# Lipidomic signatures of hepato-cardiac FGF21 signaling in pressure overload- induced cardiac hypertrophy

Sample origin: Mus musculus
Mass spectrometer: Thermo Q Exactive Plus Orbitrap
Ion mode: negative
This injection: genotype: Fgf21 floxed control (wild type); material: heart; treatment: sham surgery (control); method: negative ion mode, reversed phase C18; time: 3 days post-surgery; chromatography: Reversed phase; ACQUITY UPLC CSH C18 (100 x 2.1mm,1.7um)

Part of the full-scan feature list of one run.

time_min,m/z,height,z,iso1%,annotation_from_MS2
0.06,258.9010,1.6e6,-,-,
0.55,180.9721,8.9e5,-,-,
0.58,158.9750,1.3e7,-,-,
0.58,159.9744,1.7e6,-,-,
0.58,156.9798,7.3e5,-,-,
0.58,187.0965,4.2e5,-,-,
0.58,221.0249,3.4e5,-,-,
0.61,158.9769,3.3e7,1,15,
0.61,272.9592,1.4e7,1,22,
0.61,202.9816,6.1e5,-,-,
0.61,173.0808,3.7e5,-,-,
0.61,244.9638,3.6e5,-,-,
0.61,159.9378,3.4e5,-,-,
0.64,160.9342,1.2e6,-,-,
0.64,386.9403,8.9e5,-,-,
0.64,307.9075,7.5e5,-,-,
0.64,289.9495,5.3e5,1,25,
0.64,387.9410,4.1e5,-,-,
0.64,242.9056,3.9e5,-,-,
0.64,206.9719,3.8e5,-,-,
0.64,388.9377,3.7e5,1,23,
0.68,162.8922,4.1e5,1,17,
0.71,258.9009,2.7e6,-,-,
0.74,309.1711,9.6e5,1,15,
0.74,407.1566,5.2e5,1,21,
0.74,297.1531,4.1e5,1,19,
0.75,293.1761,3.5e7,1,18,
0.75,431.1844,7.8e6,1,19,
0.75,236.1051,4.6e6,1,15,
0.75,239.1286,4.1e6,1,15,
0.75,393.1021,3.5e6,1,15,
0.75,207.1382,2.8e6,1,16,
0.75,221.1541,2.4e6,-,-,
0.75,195.1381,1.8e6,1,12,
0.75,220.1464,6.2e5,1,19,
0.75,174.9550,4.0e5,-,-,
0.77,186.1026,4.8e5,-,-,
0.77,202.8563,4.5e5,1,10,
0.78,201.8581,2.1e6,-,-,
0.79,200.8580,8.6e6,-,-,
0.79,311.1691,1.3e6,1,21,C17H27O3S-
0.79,198.8636,9.2e5,-,-,
0.79,259.9010,6.6e5,1,9,
0.80,258.9009,3.0e6,1,3,
0.82,215.8453,3.8e5,-,-,
0.84,199.8503,8.6e5,-,-,
0.85,586.3159,3.5e5,1,44,LPC 20:5; C28H48NO7P [M+HCOO]-
0.88,215.8453,4.5e5,-,-,
0.88,287.9039,3.3e5,1,22,
0.90,325.1849,1.2e6,1,19,C18H29O3S-
0.90,726.3116,3.3e5,1,49,
0.92,612.3314,2.0e7,1,34,LPC 22:6; C30H50NO7P [M+HCOO]-
0.92,159.9744,3.8e5,-,-,
0.93,193.9258,3.5e5,-,-,
0.94,307.9076,6.6e5,1,15,
0.96,159.9744,4.3e5,-,-,
0.97,524.2786,1.4e7,1,29,LPE 22:6; C27H44NO7P [M-H]-
0.97,508.2683,1.4e6,1,30,
0.98,588.3314,5.4e6,1,32,LPC 20:4; C28H50NO7P [M+HCOO]-
0.99,538.3155,3.5e5,1,39,
1.02,500.2789,1.5e6,1,25,
1.02,614.3471,6.1e5,1,36,LPC 22:5; C30H52NO7P [M+HCOO]-
1.03,564.3312,1.4e7,1,29,LPC 18:2; C26H50NO7P [M+HCOO]-
1.04,339.2004,6.9e5,-,-,
1.05,258.9009,1.2e6,-,-,
1.05,422.3283,3.8e5,1,26,
1.07,476.2787,6.1e5,1,30,LPE 18:2; C23H44NO7P [M-H]-
1.12,199.8503,7.1e5,-,-,
1.12,590.3473,6.4e5,1,37,LPC 20:3; C28H52NO7P [M+HCOO]-
1.16,193.9258,3.7e5,-,-,
1.17,258.9010,1.9e6,1,3,
1.17,201.8582,1.3e6,1,6,
1.18,464.2787,3.7e6,1,22,LPE 17:1; C22H44NO7P [M-H]-
1.24,473.2830,6.2e5,1,34,
1.24,274.1452,4.8e5,1,19,
1.24,193.9257,4.2e5,-,-,
1.25,174.9550,8.6e5,-,-,
1.25,688.2621,3.7e5,-,-,
1.26,540.3310,6.0e7,1,26,
1.26,480.3101,1.1e6,1,27,
1.26,1035.6647,1.0e6,1,52,
1.26,689.2600,4.5e5,1,33,
1.26,654.3098,4.0e5,1,44,
1.28,159.9744,3.7e5,-,-,
1.29,193.9258,3.8e5,-,-,
1.30,566.3470,4.7e6,1,28,LPC 18:1; C26H52NO7P [M+HCOO]-
1.31,258.9009,5.7e5,-,-,
1.33,452.2789,2.9e6,1,22,LPE 16:0; C21H44NO7P [M-H]-
1.38,478.2944,8.5e5,1,25,LPE 18:1; C23H46NO7P [M-H]-
1.42,524.3364,4.9e5,1,24,
1.50,554.3471,1.1e6,1,27,
1.50,526.3520,3.7e5,1,27,
1.52,436.2840,1.6e6,1,21,
1.58,259.9011,4.6e5,-,-,
1.59,462.2998,8.2e5,1,22,
1.62,200.8581,5.8e6,-,-,
1.62,258.9010,2.1e6,-,-,
1.62,198.8637,6.2e5,-,-,
1.63,201.8582,1.4e6,-,-,
1.63,199.8503,7.2e5,-,-,
1.64,202.8564,3.3e5,-,-,
1.76,716.2936,4.5e5,-,-,
1.77,682.3401,3.8e5,1,41,
1.78,568.3624,7.0e7,1,30,LPC 18:0; C26H54NO7P [M+HCOO]-
1.78,508.3412,1.1e6,1,25,C25H51NO7P-
1.78,1091.7268,1.1e6,1,62,
1.78,186.1027,6.1e5,1,17,
1.78,717.2915,5.3e5,1,38,
1.78,193.9258,3.8e5,-,-,
1.81,342.8558,3.9e5,-,-,
1.87,199.8502,4.4e5,-,-,
1.88,427.1587,1.3e6,1,21,
1.88,456.1616,5.0e5,1,25,
1.89,480.3100,7.9e6,1,23,
1.89,327.2336,6.8e5,1,26,
1.92,480.3011,4.0e5,-,-,
1.97,258.9009,2.5e6,-,-,
2.02,258.9010,2.6e6,-,-,
2.02,159.9744,6.1e5,1,8,
2.02,193.9259,4.1e5,-,-,
2.07,403.1589,3.9e5,1,20,
2.15,582.3787,4.4e5,1,29,LPC 19:0; C27H56NO7P [M+HCOO]-
2.21,464.3151,2.0e6,1,26,
2.21,408.1616,4.1e5,-,-,
2.22,258.9010,2.3e6,-,-,
2.22,379.1593,1.4e6,1,13,
2.32,199.8503,7.9e5,-,-,
2.55,465.3049,1.1e6,1,28,
2.62,258.9010,1.8e6,-,-,
2.85,355.1592,1.0e6,1,13,
2.93,258.9010,4.6e6,1,3,
2.93,259.9011,9.4e5,1,8,
2.93,256.9065,4.6e5,-,-,
2.97,158.9743,1.6e7,1,3,
2.97,457.2270,8.2e6,1,23,
2.97,381.1750,3.5e6,1,14,
2.97,159.9744,1.8e6,1,7,
2.97,723.5961,9.2e5,1,46,
2.97,156.9799,7.8e5,-,-,
2.97,342.8558,6.4e5,-,-,
2.97,557.1522,5.3e5,1,35,
2.97,455.2325,4.0e5,1,27,
2.98,341.8580,6.0e5,-,-,
2.98,325.1850,4.6e5,1,21,C18H29O3S-
2.98,311.1692,3.6e5,1,18,
3.01,200.8581,1.2e7,-,-,
3.01,201.8582,2.9e6,-,-,
3.01,198.8637,1.3e6,-,-,
3.01,202.8564,6.8e5,-,-,
3.02,259.9011,9.8e5,-,-,
3.17,492.3467,6.4e5,1,28,
3.48,866.5558,4.1e5,1,50,
3.55,865.5039,6.4e6,1,53,
3.62,407.2485,3.6e6,1,13,
3.72,841.5038,8.5e5,1,53,PG 42:10; C48H75O10P [M-H]-
3.80,867.5197,5.7e5,1,61,PG 44:11; C50H77O10P [M-H]-
3.82,383.1905,8.2e5,1,13,
3.84,258.9010,2.4e6,-,-,
3.85,817.5040,3.9e6,1,51,PG 40:8; C46H75O10P [M-H]-
4.06,793.5039,3.3e5,1,49,
4.21,769.5038,8.2e5,1,46,PG 36:4; C42H75O10P [M-H]-
4.25,258.9010,1.9e6,-,-,
4.27,846.5303,3.7e5,1,47,
4.28,896.5466,8.2e5,1,54,PC 42:11; C50H78NO8P [M+HCOO]-
4.28,199.8503,7.3e5,-,-,
4.32,258.9010,1.9e6,-,-,
4.49,872.5462,4.3e6,1,53,PC 40:9; C48H78NO8P [M+HCOO]-
4.50,199.8503,6.5e5,-,-,
4.52,401.8814,3.5e5,1,39,
4.53,808.4936,5.0e5,1,49,C47H72NO8P [M-H]-
4.60,819.5197,1.2e6,1,56,C46H77O10P [M-H]-
4.71,844.5145,5.4e5,-,-,
4.75,784.4937,5.6e6,1,51,PE 40:9; C45H72NO8P [M-H]-
4.75,922.5622,5.5e6,1,55,PC 44:12; C52H80NO8P [M+HCOO]-
4.75,215.8453,4.5e5,-,-,
4.75,212.9102,3.5e5,-,-,
4.80,848.5458,1.9e6,1,57,PC 38:7; C46H78NO8P [M+HCOO]-
4.81,898.5620,3.6e5,1,63,
4.83,719.5356,6.4e5,1,41,SM 32:1;O2; C37H75N2O6P [M+HCOO]-
4.86,258.9009,1.2e6,1,3,
4.87,881.5199,2.4e6,1,48,PI 38:6; C47H79O13P [M-H]-
4.90,822.5306,5.0e6,1,50,PC 36:6; C44H76NO8P [M+HCOO]-
4.93,769.5036,4.2e5,1,42,PG 36:4; C42H75O10P [M-H]-
4.95,258.9009,1.2e6,-,-,
4.99,824.5466,1.9e6,1,51,
5.00,907.5357,4.9e5,1,55,PI 40:7; C49H81O13P [M-H]-
5.02,745.5515,2.3e6,1,41,SM 34:2;O2; C39H77N2O6P [M+HCOO]-
5.02,834.5094,1.9e6,1,51,PE 44:12; C49H74NO8P [M-H]-
5.05,771.5192,5.3e5,1,49,
5.08,898.5619,3.5e6,1,57,PC 42:10; C50H80NO8P [M+HCOO]-
5.09,810.5092,5.2e5,1,60,PE 42:10; C47H74NO8P [M-H]-
5.09,342.8557,4.1e5,-,-,
5.10,760.4931,5.5e5,1,50,
5.11,860.5461,3.6e5,1,65,C48H79NO10P-
5.15,848.5459,8.8e6,1,52,PC 38:7; C46H78NO8P [M+HCOO]-
5.17,924.5777,1.7e6,1,55,PC 44:11; C52H82NO8P [M+HCOO]-
5.17,186.1027,6.0e5,-,-,
5.21,857.5195,3.0e6,1,50,
5.21,734.4778,1.1e6,1,43,PE 36:6; C41H70NO8P [M-H]-
5.23,798.5300,5.5e5,1,49,PC 34:4; C42H76NO8P [M+HCOO]-
5.29,793.5032,1.0e6,1,46,PG 38:6; C44H75O10P [M-H]-
5.33,874.5611,9.4e7,1,54,
5.33,768.4977,1.2e6,1,50,
5.33,814.5404,5.4e5,1,72,C47H78NO8P [M-H]-
5.33,173.9249,3.5e5,-,-,
5.35,883.5343,1.5e6,1,51,PI 38:5; C47H81O13P [M-H]-
5.35,988.5386,3.8e5,1,71,
5.35,790.5033,3.7e5,1,50,
5.37,810.5087,1.8e6,-,-,PE 42:10; C47H74NO8P [M-H]-
5.38,760.4929,5.9e6,1,46,PE 38:7; C43H72NO8P [M-H]-
5.40,833.5194,9.7e5,1,47,
5.40,811.5123,8.5e5,-,-,
5.42,1023.4911,4.8e5,1,66,
5.43,775.5334,3.3e5,1,30,
5.46,774.5299,6.6e5,-,-,PC 32:2; C40H76NO8P [M+HCOO]-
5.47,848.5458,1.8e6,1,53,PC 38:7; C46H78NO8P [M+HCOO]-
5.49,342.8557,3.9e5,-,-,
5.52,733.5513,1.6e6,1,46,SM 33:1;O2; C38H77N2O6P [M+HCOO]-
5.53,836.5254,4.0e5,1,51,C49H76NO8P [M-H]-
5.55,859.5353,1.3e6,1,55,PI 36:3; C45H81O13P [M-H]-
5.56,200.8580,8.1e5,-,-,
5.58,836.5456,7.5e6,1,50,
5.61,820.5145,3.0e6,1,51,
5.62,769.5033,5.1e5,1,52,PG 36:4; C42H75O10P [M-H]-
5.65,935.4380,1.0e6,1,57,
5.71,786.5091,7.8e7,1,51,
5.71,886.4340,4.3e6,1,62,
5.72,900.5770,9.6e5,1,60,
5.73,883.5349,4.5e5,1,66,PI 38:5; C47H81O13P [M-H]-
5.74,850.5609,1.1e7,1,52,PC 38:6; C46H80NO8P [M+HCOO]-
5.78,824.5456,3.7e6,1,46,PC 36:5; C44H78NO8P [M+HCOO]-
5.78,846.5296,1.7e6,1,48,
5.81,736.4932,5.6e5,1,53,PE 36:5; C41H72NO8P [M-H]-
5.85,876.5771,3.6e6,1,53,
5.85,760.4930,9.3e5,1,46,C43H72NO8P [M-H]-
5.85,763.5613,7.5e5,1,43,
5.87,745.5038,8.1e6,1,45,
5.87,718.4826,5.9e5,1,49,C41H70NO7P [M-H]-
5.89,862.5613,2.8e6,1,54,PC 39:7; C47H80NO8P [M+HCOO]-
5.89,200.8580,9.5e5,-,-,
5.93,800.5455,1.7e6,1,51,PC 34:3; C42H78NO8P [M+HCOO]-
5.93,790.5398,3.4e5,1,43,
5.98,858.5663,1.7e6,1,57,
5.98,748.4930,1.2e6,1,41,
6.00,826.5618,1.7e7,1,49,
6.01,871.5353,4.5e5,1,53,PI 37:4; C46H81O13P [M-H]-
6.02,812.5459,9.6e5,1,43,
6.10,744.4987,6.5e5,-,-,
6.13,762.5092,5.0e6,1,47,PE 38:6; C43H74NO8P [M-H]-
6.13,812.5252,3.1e6,1,50,C47H76NO8P [M-H]-
6.16,736.4935,9.4e5,1,43,PE 36:5; C41H72NO8P [M-H]-
6.17,838.5615,3.9e5,1,50,
6.20,860.5826,5.0e5,1,61,
6.23,200.8580,3.0e6,-,-,
6.23,258.9009,9.2e5,-,-,
6.23,212.9102,5.1e5,-,-,
6.24,201.8582,6.2e5,-,-,
6.24,342.8557,5.2e5,-,-,
6.27,888.4501,8.4e5,-,-,
6.27,904.4452,7.4e5,-,-,
6.27,937.4545,7.4e5,1,60,
6.27,773.5361,5.2e5,1,45,
6.27,923.4384,4.1e5,-,-,
6.28,158.9742,9.5e6,1,3,
6.28,788.5248,8.1e6,1,48,PE 40:7; C45H76NO8P [M-H]-
6.28,774.5087,5.0e6,1,49,
6.28,485.2731,2.3e6,-,-,
6.28,159.9743,1.1e6,-,-,
6.28,745.5027,1.1e6,1,37,
6.28,733.5033,7.5e5,1,44,PG 33:1; C39H75O10P [M-H]-
6.28,822.5305,6.6e5,1,45,
6.28,180.9723,4.8e5,-,-,
6.28,156.9797,4.4e5,-,-,
6.28,800.5246,3.9e5,1,65,
6.28,530.2707,3.6e5,-,-,
6.28,797.5350,3.5e5,1,59,
6.32,804.5194,1.2e7,1,50,
6.32,514.2757,2.4e6,1,31,
6.32,802.5400,9.3e5,1,52,
6.32,744.4976,6.9e5,-,-,
6.32,206.9718,5.4e5,-,-,
6.34,747.5666,9.5e6,1,46,
6.34,964.5374,5.2e5,1,88,
6.39,850.5610,2.9e8,1,52,PC 38:6; C46H80NO8P [M+HCOO]-
6.39,790.5406,2.2e6,1,55,
6.39,840.5335,4.8e5,-,-,
6.43,909.5505,7.9e6,1,56,
6.44,738.5087,3.6e6,1,54,PE 36:4; C41H74NO8P [M-H]-
6.48,770.5137,4.0e7,1,51,
6.49,870.4390,6.0e5,1,61,
6.51,830.5354,1.5e6,1,49,
6.53,750.5296,1.6e6,1,42,
6.53,919.4432,4.5e5,1,52,
6.55,999.4910,3.6e5,1,71,
6.62,876.5768,3.0e7,1,52,
6.62,744.4981,6.1e5,-,-,
6.62,186.1026,4.5e5,-,-,
6.67,158.9742,3.6e6,1,4,
6.68,773.5821,2.6e6,1,44,SM 36:2;O2; C41H81N2O6P [M+HCOO]-
6.70,844.5505,3.8e5,1,74,
6.71,834.5304,3.4e7,1,52,PS 40:6; C46H78NO10P [M-H]-
6.74,934.4556,9.2e5,1,59,
6.76,892.5352,2.4e6,1,60,
6.76,937.4545,4.2e5,1,47,
6.78,776.5453,1.9e6,1,47,
6.78,200.8579,4.8e5,-,-,
6.78,810.5668,3.7e5,1,48,
6.81,732.4983,7.4e5,1,43,
6.89,985.4756,7.1e5,1,59,
6.89,889.5627,7.1e5,-,-,
6.91,902.5916,6.5e5,1,64,PC 42:8; C50H84NO8P [M+HCOO]-
6.92,885.5503,1.1e8,1,52,PI 38:4; C47H83O13P [M-H]-
6.93,826.5613,7.9e7,1,49,
6.93,821.5347,4.5e6,1,42,
6.93,766.5391,8.1e5,-,-,
6.94,762.5088,2.4e8,1,47,
6.95,848.5455,4.1e5,-,-,
6.99,862.4336,7.5e6,1,57,
6.99,911.5662,4.1e6,1,49,PI 40:5; C49H85O13P [M-H]-
7.00,860.4397,3.7e5,-,-,
7.03,746.5141,1.1e6,-,-,
7.04,852.5766,2.8e7,1,51,PC 38:5; C46H82NO8P [M+HCOO]-
7.04,720.4981,1.5e6,1,66,C41H72NO7P [M-H]-
7.04,818.5349,6.3e5,1,56,
7.04,758.5136,4.4e5,1,68,C44H74NO7P [M-H]-
7.08,864.5769,7.2e5,1,57,
7.11,749.5817,1.5e6,1,52,SM 34:0;O2; C39H81N2O6P [M+HCOO]-
7.13,772.5294,5.8e5,-,-,C45H76NO7P [M-H]-
7.13,937.4541,3.8e5,1,75,
7.14,790.5304,2.1e7,1,18,
7.14,861.5502,1.1e7,1,50,
7.14,888.4496,5.4e6,1,55,
7.14,847.4438,3.4e6,1,60,
7.17,788.5247,1.6e8,1,50,PE 40:7; C45H76NO8P [M-H]-
7.18,747.5194,5.9e7,1,44,PG 34:1; C40H77O10P [M-H]-
7.22,802.5614,5.6e7,-,-,
7.22,834.5664,3.7e7,1,53,
7.22,804.5673,7.3e6,1,19,
7.22,810.5297,2.4e6,1,50,
7.22,878.5926,1.3e6,-,-,PC 40:6; C48H84NO8P [M+HCOO]-
7.22,742.5402,4.9e5,1,45,
7.25,803.5645,2.7e7,-,-,
7.25,879.5958,7.2e5,1,34,
7.27,752.5498,5.9e5,1,42,
7.34,837.5492,3.9e5,-,-,
7.38,836.5452,7.9e5,-,-,
7.38,722.5141,7.7e5,1,46,
7.39,849.5489,3.5e6,-,-,
7.39,761.5823,1.2e6,1,45,
7.42,864.5769,9.4e6,1,51,
7.42,848.5455,7.4e6,-,-,
7.42,860.5821,4.5e6,1,51,C49H83NO9P-
7.42,814.5405,1.9e6,1,50,PE 42:8; C47H78NO8P [M-H]-
7.46,828.5775,1.8e7,1,51,
7.47,738.5094,1.7e7,1,44,
7.47,838.4339,5.7e5,1,60,
7.48,797.5349,7.9e5,1,53,PG 38:4; C44H79O10P [M-H]-
7.49,887.4380,3.7e5,-,-,
7.55,786.5301,1.0e6,1,48,PS 36:2; C42H78NO10P [M-H]-
7.55,890.5929,3.4e5,1,54,PC 41:7; C49H84NO8P [M+HCOO]-
7.56,764.5447,1.1e6,1,47,
7.59,836.5822,1.7e7,1,52,
7.65,186.1026,4.7e5,1,17,
7.68,913.4541,5.0e5,1,55,
7.69,776.5247,9.9e5,1,51,
7.70,764.5252,2.2e7,1,47,PE 38:5; C43H76NO8P [M-H]-
7.70,878.5930,1.0e6,-,-,PC 40:6; C48H84NO8P [M+HCOO]-
7.73,864.4500,8.4e5,1,58,
7.73,879.5966,5.1e5,1,30,
7.75,887.5666,3.6e6,1,49,
7.77,862.5976,2.0e6,1,56,
7.78,852.5768,6.4e6,1,50,PC 38:5; C46H82NO8P [M+HCOO]-
7.81,714.5089,7.0e6,1,43,PE 34:2; C39H74NO8P [M-H]-
7.81,790.5402,2.1e6,1,51,PE 40:6; C45H78NO8P [M-H]-
7.81,159.9744,5.1e5,-,-,
7.82,814.4338,5.4e5,1,44,
7.82,790.5612,4.4e5,1,57,
7.82,896.4447,3.4e5,1,46,
7.83,810.5662,4.4e6,1,53,C44H80NO7P [M+HCOO]-
7.83,1462.0280,4.0e5,1,95,
7.88,746.5144,2.4e8,1,48,
7.88,845.4475,5.4e5,-,-,
7.89,1494.0330,4.9e6,1,89,
7.91,846.4388,1.8e7,1,56,
7.92,844.4443,9.4e5,-,-,
7.92,750.5247,7.4e5,1,18,
7.94,895.4430,5.7e5,-,-,
7.95,899.5668,5.6e5,1,52,PI 39:4; C48H85O13P [M-H]-
7.96,825.5493,6.5e5,-,-,
8.01,824.5456,1.3e6,-,-,
8.02,876.4494,1.2e6,1,49,
8.03,776.5243,1.6e7,1,46,
8.05,740.5251,5.2e6,1,45,PE 36:3; C41H76NO8P [M-H]-
8.05,840.5768,1.9e6,1,56,
8.05,840.4497,3.9e5,1,59,
8.10,870.4608,5.5e5,-,-,
8.12,772.5301,1.0e8,1,51,C45H75NO7P-
8.14,872.4550,9.5e6,1,63,
8.14,836.5467,5.0e5,1,46,
8.15,802.5403,8.6e5,1,48,C46H77NO8P-
